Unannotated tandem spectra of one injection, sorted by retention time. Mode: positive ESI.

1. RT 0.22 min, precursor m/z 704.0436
644.0076:100 602.0443:23 334.9147:21 476.8612:21 214.9174:20 474.8320:20 607.8564:20 492.8394:17 282.9073:16 606.7886:16 288.9269:15 543.0271:14 645.0083:14 540.0204:13 250.9314:13 350.8873:12 356.9205:12 436.9132:12 466.8388:12 474.7935:12 596.0559:12 550.8626:12 608.8064:11 352.7773:11 447.9403:11 676.7853:11 90.9755:11 383.0021:11

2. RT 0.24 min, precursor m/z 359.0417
359.0417:100 269.0457:20 301.0350:7 255.0326:6 96.9194:6 199.9880:5 257.0425:5 114.8917:4 243.0327:4 315.0510:3 297.0439:3 341.0419:2 232.8963:2 180.9022:2 204.0224:2 333.9770:2 226.0037:2 106.9501:1 146.0135:1 177.0271:1 178.0031:1 160.0364:1 81.9725:1 112.8956:1 131.9982:1 203.9989:1 357.2474:1 179.0110:1

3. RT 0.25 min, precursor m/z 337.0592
337.0609:100 279.0534:10 204.0212:9 203.0737:6 247.0592:5 172.9845:5 164.0294:5 221.0815:5 131.9991:5 96.9217:4 80.9463:4 233.0503:4 280.0591:3 293.0653:3 221.0600:3 136.0189:2 200.0440:2 203.9968:2 261.0586:2 132.9865:2 154.0587:2 104.9916:2 220.0723:2 278.8936:2 146.0143:2 235.0691:2 153.0230:2 190.0076:2

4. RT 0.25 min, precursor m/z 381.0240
203.0501:100 381.0203:65 198.8621:13 199.9876:12 82.9461:11 196.8656:9 214.8902:8 204.0518:8 164.9286:8 264.8530:7 138.9015:6 160.0305:5 323.0157:5 80.9451:5 232.8999:4 309.0366:4 304.8137:4 252.8925:4 207.0533:4 207.0151:4 283.0250:3 269.0516:3 214.0007:3 266.9726:3 205.0439:3 216.0233:3 222.0596:3 253.9865:3

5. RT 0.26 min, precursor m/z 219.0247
144.0990:100 219.0260:22 145.1057:19 162.0488:11 160.0349:7 82.9446:7 82.0132:5 161.0309:5 90.9759:5 203.0526:5 80.9485:4 144.0690:3 174.0133:3 104.9888:3

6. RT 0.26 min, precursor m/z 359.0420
359.0432:100 269.0439:16 301.0352:6 315.0534:5 204.0229:4 199.9880:3 270.0432:2 255.0299:2 189.0618:2 287.0644:2 341.0307:1 257.0483:1 180.8976:1 191.0388:1 160.0336:1 288.0600:1 164.9235:1 287.0381:1 292.9543:1 150.0103:1 80.9482:1 166.9950:1 180.0053:1 314.8422:1 325.6795:1 340.9785:1 162.0479:1 175.0438:1

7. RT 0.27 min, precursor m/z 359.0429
359.0434:100 269.0469:19 199.9878:8 255.0318:7 301.0378:7 204.0219:4 271.0584:4 257.0517:3 300.9370:3 270.0480:3 146.0183:2 191.0360:2 287.0519:2 302.0388:2 315.0562:2 297.0429:2 126.9735:2 241.0224:2 240.9679:1 177.0238:1 341.0216:1 175.0435:1 190.0707:1 165.0018:1 182.0746:1 185.9608:1 168.0739:1 198.9593:1

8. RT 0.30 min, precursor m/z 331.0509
331.0526:100 305.0633:13 287.0500:12 225.0547:9 269.0435:9 203.0514:7 243.0663:6 151.0567:4 207.0457:4 261.0688:3 144.0337:3 271.0141:3 306.0782:3 89.8776:2 167.0089:2 274.0508:2 171.0334:2 130.0577:2 227.0555:2 217.0886:2 231.0614:2 215.0592:2 227.0287:2 112.0084:2 199.0763:2 203.0274:2 150.9821:2 297.0427:2

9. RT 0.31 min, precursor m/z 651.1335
315.0792:100 359.0419:58 651.1329:24 316.0823:11 360.0406:5 269.0488:4 257.0717:3 403.0027:3

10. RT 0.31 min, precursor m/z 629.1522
337.0598:100 315.0780:13 338.0617:12 629.1503:7 204.0225:4

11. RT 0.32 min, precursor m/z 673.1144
673.1163:100 337.0605:63 315.0781:59 381.0234:25 338.0629:10 316.0771:7 203.0516:6 670.1068:5 418.9767:4 460.9694:4 204.0223:4 331.0558:4 454.9545:4 403.0197:3 376.9994:3 378.0133:3 359.0388:3 396.9905:3 493.0316:2 463.4872:2 496.9481:2 317.1025:2 382.0106:2 620.9073:2 456.9450:2 520.9184:2 257.0720:2 286.2568:2

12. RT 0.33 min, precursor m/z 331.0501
331.0509:100 305.0630:24 287.0555:13 243.0618:9 225.0446:7 201.0165:6 207.0449:6 262.0733:5 261.0699:5 162.0425:4 127.9974:4 203.0518:4 245.0425:4 201.0504:4 203.0165:4 111.1491:3 288.0514:3 179.0468:3 269.0432:3 118.1303:3 292.9469:3 234.0289:3 251.0409:3 279.0867:3 252.1356:3 231.0653:2 286.9884:2

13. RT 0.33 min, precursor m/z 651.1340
315.0788:100 359.0424:67 651.1312:28 316.0836:13 360.0418:13 337.0644:6 338.0498:4 269.0431:4 203.0516:3 357.0270:3 403.0045:3 301.0383:2 396.9825:2

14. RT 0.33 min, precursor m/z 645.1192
353.0313:100 315.0725:18 354.0346:15 359.0464:12 371.0354:9 355.0289:9 203.0501:8 402.9984:5 389.9728:4 462.9659:4 543.9971:4 512.0746:3 190.9689:3 289.0271:3 295.0976:3 573.9852:3 632.9803:3 255.0325:3 381.0154:2 257.0768:2 538.9807:2 318.8026:2 596.8413:2 293.0652:2 429.0309:2 276.1501:2 375.0073:2 639.2606:2

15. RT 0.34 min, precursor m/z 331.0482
331.0495:100 305.0639:22 287.0538:18 284.0915:7 243.0733:6 164.9189:6 201.0625:5 199.0781:5 269.0410:5 163.9740:4 251.0342:4 207.0561:4 225.0548:4 181.0604:4 183.0381:4 187.9898:4 244.0664:4 169.0102:4 256.3230:4 262.0508:4 174.0420:4 240.0955:4 86.0592:3 130.0199:3 288.0224:3 296.9461:3 271.0302:3 320.0434:3

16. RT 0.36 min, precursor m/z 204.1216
204.1218:100 85.0268:16 145.0480:12 113.0080:7 145.1006:6 158.0293:6 127.0375:3

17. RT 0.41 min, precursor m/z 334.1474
203.0504:100 204.0589:100 204.0255:69 279.0572:45 265.0531:37 138.0501:34 154.0826:33 156.9770:33 185.0082:31 293.9625:30 165.0406:29 182.0425:29 214.0476:29 158.9196:27 282.0896:27 160.0405:24 216.9942:24 190.0097:23

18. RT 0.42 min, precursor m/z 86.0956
86.0954:100 84.9626:13 86.4590:4

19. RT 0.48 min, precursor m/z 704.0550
644.0137:100 315.0749:26 645.0168:14 643.8607:12 337.0599:12 353.9379:11 350.9475:11 669.0469:11 438.9738:10 164.9144:9 351.8385:9 381.0325:9 298.0843:8 380.6999:8 203.0471:7 538.9288:7 559.0329:7 559.9971:7 684.9001:6 704.0606:6 384.8753:6 702.0267:5

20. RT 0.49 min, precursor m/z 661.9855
659.9867:100 622.0273:51 315.0815:24 486.9210:15 291.9455:15 550.4861:14 661.9761:13 205.0267:12 375.0062:11 420.9680:10 191.0341:8 96.9227:8 338.0640:8 560.9395:8 554.9514:7 286.8091:7 618.8519:7 585.0502:6 428.8192:6 480.8365:6 490.9872:6 628.9277:5 466.9678:5

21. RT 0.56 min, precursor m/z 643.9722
353.0318:100 421.0244:66 641.0045:64 514.8970:59 374.0087:57 540.4934:56 414.0125:54 203.0546:51 192.9135:49 618.9813:48 484.9768:46 290.9157:43 449.9796:38 193.0830:36 492.8842:36 271.9488:33 434.0302:33 634.3619:33 309.0294:31 582.9026:30 336.9208:28

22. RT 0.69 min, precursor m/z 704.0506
644.0076:100 645.0135:17 210.0472:11 375.0019:8 457.9842:6 84.0772:6 643.9132:5 249.1182:5 602.0262:5 672.0045:5 381.0255:5 702.1293:5 477.1266:4 648.2371:4 210.9581:4 646.0186:4 517.1220:3 594.0670:3 227.0906:3 501.9146:3

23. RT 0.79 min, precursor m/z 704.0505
644.0125:100 645.0146:19 643.9560:9 519.3633:5 574.9868:4 646.0137:4 222.9140:4 266.9137:4 588.4007:4 498.9504:3 602.7747:3 436.9690:3 667.0011:3 547.7421:3 614.9475:3 530.9230:2 639.0966:2 377.9680:2 643.7350:2 647.8134:2

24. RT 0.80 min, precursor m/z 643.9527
207.0275:100 229.1139:100 360.1870:100 641.0191:86 443.8474:71 396.9075:64 432.2073:64 547.9980:61 400.9351:57 582.2074:57

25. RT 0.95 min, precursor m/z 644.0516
445.1766:100 500.0059:95 450.6896:89 439.1605:87 438.9788:82 570.7764:76 336.8838:71 282.9840:63 324.9645:58 580.8669:58 603.0253:55 622.4339:53 422.9401:50 634.5131:42

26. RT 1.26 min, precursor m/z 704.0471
644.0136:100 645.0388:12 646.0113:9 643.9410:7 602.0364:5 558.8854:4 288.9377:4 515.9182:3 346.9800:3 506.9360:3 642.9014:3 406.8426:3 533.9149:3 647.0065:2 332.9434:2 582.9507:2

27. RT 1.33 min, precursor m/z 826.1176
622.0302:100 205.0955:29 188.0665:29 623.0290:11 539.9956:9 541.0330:9 454.9456:6 558.0146:6 730.8394:6 333.9508:5 143.0500:5 455.9773:5 203.0666:5 627.1708:5 644.0150:5 693.0703:5 757.9825:5 746.4747:4 621.8255:4 205.0244:4 737.0494:4 249.0515:3 416.8707:3 808.0413:3 786.9846:3 536.8854:3

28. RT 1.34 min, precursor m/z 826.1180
622.0251:100 205.0960:20 188.0688:20 623.0244:13 686.5975:5 768.4341:4 135.0025:4 470.9816:4 227.0839:3 146.0550:3 620.9228:3 176.0470:3 440.0025:3 287.9524:3 475.9722:3 586.5839:3 754.1315:3 270.9209:3 790.0685:3 441.1906:3 379.0189:2 765.8113:2 460.9651:2 644.0142:2 226.9512:2 716.0125:2

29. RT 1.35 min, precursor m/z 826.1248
622.0294:100 623.0325:22 205.0996:21 188.0690:13 189.0775:6 644.0165:4 539.9937:4 190.2256:4 759.0300:4 455.9820:3 620.2502:3 620.8162:3 777.9614:3 475.1254:3 188.0384:3 249.0575:3 539.8737:3 621.9654:2 381.0515:2 624.0152:2 619.8475:2 626.9141:2 207.1040:2 712.1586:2

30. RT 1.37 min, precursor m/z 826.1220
622.0263:100 188.0692:21 623.0345:21 205.0964:18 189.0697:5 540.0081:4 558.0001:3 546.8887:3 307.9522:3 269.9311:3 276.9464:3 824.4969:3 80.9445:3 615.4912:3 689.1236:3 591.9698:3 616.0162:3 643.9976:3 781.9276:2 701.9838:2 414.9590:2 415.7361:2 524.9873:2 206.1036:2 502.9391:2 648.9559:2 732.9072:2 170.0574:2

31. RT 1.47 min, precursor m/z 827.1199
622.0264:100 205.0950:31 623.0331:19 188.0691:18 206.0971:11 477.9909:5 540.0040:5 648.1254:5 189.0698:4 322.9516:4 712.0963:4 784.1266:4 387.0144:4 469.1209:3 479.1180:3 644.0142:3 141.9875:3 394.9604:3 621.9520:3 351.9596:3 558.0215:3 684.9652:3 249.0627:3 330.9398:3 455.9881:3 621.1473:3 505.0512:2 549.0971:2

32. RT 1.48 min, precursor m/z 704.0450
644.0098:100 645.0119:28 646.0081:4 249.0567:4 577.5698:4 232.9877:3 288.9166:3 583.0193:3 600.0424:3 515.4879:3 702.1956:3 303.9550:3 621.0917:3 596.0766:3 250.0656:2 500.9745:2 643.5922:2 664.1334:2 506.9866:2 610.9387:2 643.6877:2

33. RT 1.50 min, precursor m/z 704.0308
644.0113:100 645.0175:23 586.8005:4 249.0559:4 643.8634:4 645.1766:4 506.9910:4 582.0140:4 590.9550:4 561.1209:3 643.8134:3 478.8637:3 518.9351:3 646.0251:3 648.2257:3 282.9987:3 636.9200:3 651.0313:3 640.7442:2 648.7170:2 644.9131:2 526.0008:2 644.3962:2 646.9276:2 603.0300:2

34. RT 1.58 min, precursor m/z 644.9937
263.9193:100 584.7410:100 451.8536:82 249.0563:76 452.9885:68 135.0063:65 590.8297:62 602.9567:62 569.0182:59 494.7347:50 556.7657:47

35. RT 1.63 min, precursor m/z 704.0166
644.0100:100 645.0067:10 655.3864:7 455.9829:5 84.0788:4 80.9467:4 593.8862:4 504.9089:3 541.8934:3 586.0376:3 311.0087:3 600.8721:3 638.1835:3 442.9542:2 643.9409:2 420.8090:2 464.9801:2

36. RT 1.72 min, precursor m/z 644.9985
645.0057:100 314.1974:19 337.0401:19 176.0348:17 393.0079:16 409.1660:15 553.0162:15 249.0646:13 418.8482:13 413.9502:12 484.9468:12 480.7938:11 560.2281:10 624.8798:10 377.0112:9

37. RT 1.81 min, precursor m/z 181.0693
181.0689:100 159.9663:11 110.9481:9 113.9652:8 124.0587:7 124.0375:7 177.9839:7 139.9641:6 157.9733:5

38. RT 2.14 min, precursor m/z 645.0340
602.0277:100 641.5323:75 288.9283:70 416.9081:64 426.7874:64 350.9219:51 476.8096:51 540.7782:49 420.0750:47 346.0923:43 406.8882:43 541.8034:41 588.9020:41 544.8604:34

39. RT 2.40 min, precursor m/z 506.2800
506.2817:100 459.2436:26 488.3206:22 159.0915:16 501.5281:16 488.2516:14 401.2731:11 416.2578:11 457.4544:10 86.0944:10 384.8793:9 388.2245:9 308.0605:9 358.9073:9 129.0977:8 277.1399:8 352.1212:8 130.0631:8 443.7669:8 359.4247:7 160.0926:7 443.5423:7 450.2452:7 459.5580:7 501.7807:7 352.1978:7 170.0975:6 230.0417:6

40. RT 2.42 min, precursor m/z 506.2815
506.2803:100 459.2453:39 488.3184:22 159.0899:22 175.1187:19 129.1005:17 129.0634:16 502.0257:16 130.0613:15 459.9121:14 424.1282:14 222.0879:14 401.2921:14 197.0193:14 377.2208:14 488.5776:13 480.7445:12 161.0980:12 488.2614:12 243.1045:11 296.1519:11 165.0785:11 394.8999:11 502.5225:11 482.2559:11 501.5403:11 201.1200:10 293.0344:10

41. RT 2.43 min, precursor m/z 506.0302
506.0280:100 147.0764:20 449.9017:18 129.1025:18 159.0735:17 401.2889:15 502.2752:14 437.2269:12 349.8366:11 444.7664:11 494.2615:11 503.2754:11 303.1615:10 406.8945:10 501.5154:10 401.9945:10 488.5816:10 135.0036:10 216.1287:10 430.2394:9 448.7705:9 179.0925:9 436.8808:9 483.2458:9 130.0632:9 354.2044:9 424.2440:9 488.3127:9

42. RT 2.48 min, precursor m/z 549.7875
549.7886:100 296.1476:14 110.0696:12 324.1460:6 175.1145:5 488.3217:5 271.1751:3 357.1364:3 453.1939:3 435.1770:2 86.1003:2 449.7498:2 169.0716:2 297.1529:2 270.1049:2 234.1049:2 401.2917:2 490.3168:2 199.0746:2 165.0705:2 474.4494:2 525.3275:2 254.1479:2 271.1043:2 358.1421:2 115.0964:2 429.0251:2 190.0274:2

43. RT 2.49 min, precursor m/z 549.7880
549.7872:100 296.1496:23 110.0695:23 540.7762:6 159.0906:6 170.0606:5 347.1880:5 111.0742:4 165.0757:4 324.1409:4 503.1801:4 481.2551:4 195.0882:4 138.0580:3 144.9936:3 227.1689:3 540.2245:3 520.0731:3 199.0804:3 199.1833:3 478.2584:3 541.2489:3 280.2026:3 341.1387:3 515.2185:3 524.0310:3 458.9039:3 481.7605:3

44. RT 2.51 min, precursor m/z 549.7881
549.7909:100 110.0704:16 324.1461:12 293.1061:9 296.1529:8 548.0339:7 191.0292:6 390.2189:6 309.1858:6 324.9904:6 356.1365:6 529.0315:6 540.8108:6 419.4079:5 386.1502:5 179.1227:5 453.0180:5 298.8674:5 456.1653:4 482.2544:4 438.8294:4 494.9377:4 175.1142:4 299.9292:4 340.1283:4 366.1642:4 401.1884:4 292.6869:3

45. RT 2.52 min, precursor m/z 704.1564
644.0124:100 645.0200:25 274.0876:20 704.1462:7 238.0701:6 522.9740:6 204.0867:6 175.0321:5 646.0181:5 346.1772:4 403.9776:4 155.0798:4 292.1064:4 178.0486:4 563.5980:4 571.3206:4 553.8282:3 668.3306:3 601.0523:3 632.2311:3 80.9464:3 325.1964:3 439.0035:3 536.8468:3 655.8115:3 168.0600:3 559.2640:3 412.9416:3

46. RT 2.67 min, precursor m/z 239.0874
239.0870:100 203.0139:14 222.1013:7 153.0531:7 90.9750:6 237.1407:6 236.0690:5 153.1450:4

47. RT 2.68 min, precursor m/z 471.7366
86.0953:100 132.1008:48 159.0893:24 296.1476:22 324.1533:22 246.1048:20 170.0589:16 397.6881:15 368.1246:13 383.1874:12 397.1838:12 372.1916:12 349.1605:11 369.9289:11 453.1979:11 457.1645:10 469.2139:10 410.1052:10 245.1790:9 135.0013:9 355.0918:8 453.3315:8 169.0755:8 336.2211:8 337.0617:8 452.0903:8 175.0341:8 169.8561:8

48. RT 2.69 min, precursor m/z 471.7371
86.0960:100 132.1017:58 397.1772:24 296.1416:17 272.1852:16 324.1443:14 110.0708:13 288.1281:12 435.1747:11 403.1612:11 225.1193:9 453.1926:9 201.1189:8 159.0884:7 281.0474:7 284.1141:7 350.1529:7 398.6919:7 421.4838:7 430.9571:7 382.9841:6 392.9843:6 372.9127:6 181.0190:6 382.8894:5 418.0889:5 428.8552:5 330.0617:5

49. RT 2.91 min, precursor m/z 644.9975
549.1041:100 567.4008:81 527.1875:64 507.9670:52 86.0493:49 543.0158:49 466.3161:46 526.8472:41 345.1355:40 409.0446:40 503.1594:40 571.9438:40 500.9202:37 608.1838:30 602.9855:29 645.0019:29 350.8158:25

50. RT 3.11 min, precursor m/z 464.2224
464.2195:100 297.1187:41 288.1584:18 377.9588:9 335.9746:8 425.2436:8 297.0338:7 204.0665:7 246.0134:7 289.2137:7 162.0710:7 295.0851:7 288.1236:6 291.1450:6 297.1533:6 320.0831:6 399.9621:6 203.0647:6 299.9687:5 317.1612:5 290.8318:5 231.1010:5 271.1029:5 358.2856:5 379.0670:5 216.1130:5 332.1749:4 346.1831:4

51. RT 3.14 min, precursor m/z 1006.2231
644.0164:100 645.0188:20 293.1127:13 270.9905:12 810.9518:11 403.1877:10 923.2327:10 901.8726:9 216.9180:9 385.1911:9 610.9263:9 722.9577:8 883.5754:8 274.0813:8 776.6177:8 850.0448:8 329.2386:7 636.8794:7 906.2674:7 645.2909:7 870.2445:7 386.1953:6 390.7110:6 873.7389:6 910.0380:6 613.0843:6 587.2703:5 935.2220:5

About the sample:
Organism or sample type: Homo sapiens
Acquired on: maXis
Project: DrugMetabolism
